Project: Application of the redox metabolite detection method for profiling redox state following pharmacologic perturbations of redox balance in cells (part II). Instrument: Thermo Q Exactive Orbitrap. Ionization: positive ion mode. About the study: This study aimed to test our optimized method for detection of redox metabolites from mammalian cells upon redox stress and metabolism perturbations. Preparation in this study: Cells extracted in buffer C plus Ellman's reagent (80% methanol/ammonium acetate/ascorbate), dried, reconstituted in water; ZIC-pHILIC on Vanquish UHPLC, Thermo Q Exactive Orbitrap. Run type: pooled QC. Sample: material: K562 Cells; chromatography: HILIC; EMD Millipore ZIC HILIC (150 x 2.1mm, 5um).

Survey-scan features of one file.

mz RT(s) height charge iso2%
225.196 83 4.7e4 - -
91.054 83 3.4e4 - -
162.907 85 5.8e4 - -
151.112 85 5.7e4 - -
360.311 85 5.2e4 - -
233.175 85 5.2e4 - -
150.113 85 4.8e4 - -
304.176 85 4.7e4 - -
235.119 85 4.5e4 - -
244.119 85 3.6e4 - -
186.168 87 8.9e4 - -
256.175 87 6.3e4 - -
237.170 87 5.9e4 - -
342.300 87 5.8e4 - -
492.454 87 5.7e4 - -
184.889 87 5.5e4 - -
478.389 87 5.2e4 - -
183.124 87 5.1e4 - -
198.124 87 4.9e4 - -
171.100 87 4.8e4 - -
115.087 87 3.7e4 - -
144.927 89 1.3e5 - -
561.474 89 6.6e4 - -
90.091 89 6.6e4 - -
200.184 89 5.5e4 - -
192.113 89 5.3e4 - -
234.918 89 5.3e4 - -
155.107 89 5.2e4 - -
712.608 89 5.0e4 - -
526.431 89 5.0e4 - -
738.623 89 5.0e4 - -
165.139 89 4.9e4 - -
125.084 89 4.8e4 - -
74.079 89 4.3e4 - -
611.183 89 4.3e4 - -
121.966 89 4.1e4 - -
183.018 89 3.8e4 - -
74.099 91 1.3e5 - -
186.196 91 7.5e4 - -
284.206 91 7.0e4 - -
